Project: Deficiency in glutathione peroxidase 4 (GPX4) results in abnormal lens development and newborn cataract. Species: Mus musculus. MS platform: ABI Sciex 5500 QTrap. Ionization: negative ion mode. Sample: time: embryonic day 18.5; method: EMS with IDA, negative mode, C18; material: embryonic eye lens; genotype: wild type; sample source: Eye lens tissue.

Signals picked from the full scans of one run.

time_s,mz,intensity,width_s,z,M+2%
93,269.0,2.9e7,3,-,-
93,267.0,2.4e7,9,-,-
93,270.9,2.2e7,5,-,-
95,209.0,1.1e7,9,-,-
96,211.0,3.6e7,5,-,-
96,213.0,1.0e7,7,-,-
106,269.1,6.0e6,5,-,-
132,253.3,2.2e7,4,-,-
134,473.3,1.1e8,3,1,-
134,281.4,3.2e7,4,-,-
254,346.3,8.0e6,4,-,-
277,357.3,1.7e7,5,-,-
278,281.5,1.6e7,9,-,-
285,473.3,2.8e7,4,-,-
300,255.3,2.0e7,9,-,-
305,217.1,1.0e7,7,-,-
309,299.3,5.8e7,4,-,-
310,473.2,9.0e6,6,-,-
313,281.4,1.2e7,7,-,-
397,255.4,1.6e7,8,-,-
420,303.4,1.8e7,4,-,-
440,303.4,2.0e7,4,-,-
524,217.2,6.0e6,7,-,-
530,427.3,1.6e7,5,-,-
533,359.3,2.3e7,7,-,-
560,283.4,1.6e7,5,-,-
568,312.4,1.1e7,3,-,-
586,312.5,3.6e7,4,-,-
591,313.4,1.2e7,3,-,-
593,255.1,1.2e7,7,-,-
624,884.5,1.1e7,5,-,-
627,883.5,1.2e7,5,-,-
686,885.6,5.2e7,4,1,-
692,229.2,6.5e6,6,-,-
693,747.4,1.5e7,5,-,-
707,690.6,2.2e7,4,-,-
709,766.6,8.0e6,4,-,-
710,691.5,2.1e7,5,-,-
711,717.6,2.1e7,6,-,-
711,742.6,1.9e7,5,-,-
715,716.6,4.2e7,7,-,-
717,687.5,1.5e7,4,-,-
721,742.6,3.4e7,3,-,-
721,249.0,6.0e6,5,-,-
724,742.6,1.8e7,4,-,-
725,590.3,3.8e7,3,-,-
725,320.4,2.2e7,3,-,-
726,773.6,2.6e7,3,-,-
726,241.2,3.5e6,4,-,-
727,799.6,3.0e7,4,1,-
727,798.5,2.3e7,4,-,-
728,748.6,5.2e7,4,1,-
728,775.6,1.8e7,3,-,-
729,772.6,6.6e7,4,-,-
729,790.6,2.2e7,5,-,-
729,816.6,7.0e7,3,-,-
729,722.6,5.1e7,4,1,-
730,255.3,3.3e7,3,-,-
730,227.3,2.0e7,3,-,-
732,698.6,1.9e7,6,-,-
732,253.4,1.6e7,4,-,-
733,281.4,1.2e7,3,-,-
735,724.6,5.5e6,5,-,-
736,241.1,9.0e6,5,-,-
736,227.2,7.0e6,4,-,-
739,255.3,2.0e7,7,-,-
739,239.2,8.0e6,9,-,-
740,766.5,1.7e7,4,-,-
740,717.7,1.9e7,4,-,-
742,742.6,3.6e7,14,1,-
742,767.5,8.0e6,4,-,-
748,716.5,3.1e7,6,-,-
751,267.1,9.0e6,5,-,-
754,700.5,2.3e7,4,-,-
755,716.5,2.2e7,3,-,-
756,726.6,2.0e7,5,-,-
761,700.6,1.8e7,4,-,-
761,743.6,9.0e6,6,-,-
766,727.5,1.4e7,4,-,-
775,716.6,5.0e6,4,-,-
776,233.0,7.0e6,3,-,-
777,700.5,1.2e7,4,-,-
783,728.7,6.5e6,6,-,-
784,726.6,1.0e7,10,-,-
787,742.6,1.6e7,6,-,-
788,770.6,2.7e7,3,-,-
789,744.6,6.2e7,16,1,24
794,249.2,4.5e6,7,-,-
795,770.7,1.5e7,4,-,-
797,255.3,5.0e6,5,-,-
797,720.7,1.0e7,4,-,-
800,718.6,3.6e7,21,-,-
803,719.6,2.1e7,5,-,-
804,746.7,9.0e6,7,-,-
809,719.6,2.4e7,4,-,-
817,770.7,1.4e7,5,-,-
825,719.5,1.4e7,8,-,-
826,745.6,1.8e7,10,-,-
826,227.2,6.0e6,7,-,-
836,239.2,7.0e6,6,-,-
838,772.7,1.6e7,3,-,-
844,744.6,3.0e7,4,-,-
845,772.6,1.4e7,13,-,-
849,719.6,1.1e7,4,-,-
850,745.7,1.8e7,8,-,-
853,718.6,1.4e7,12,-,-
857,744.6,1.4e7,5,-,-
859,772.6,1.2e7,11,-,-
861,719.5,7.5e6,6,-,-
863,745.6,6.0e6,4,-,-
864,730.7,9.0e6,6,-,-
866,746.7,1.2e7,5,-,-
870,746.6,2.4e7,4,-,-
874,745.7,1.4e7,4,-,-
876,744.7,1.4e7,5,-,-
876,746.6,1.4e7,5,-,-
877,798.8,6.0e6,6,-,-
881,718.7,1.8e7,4,-,-
890,718.4,1.8e7,5,-,-
893,744.6,1.6e7,6,-,-
901,772.7,1.1e7,4,-,-
901,746.6,1.2e7,10,-,-
916,744.5,7.0e6,4,-,-
930,217.1,6.0e6,7,-,-
964,233.1,4.0e6,7,-,-
973,239.2,6.5e6,8,-,-
989,239.1,1.0e7,5,-,-
1029,281.0,1.2e7,3,-,-
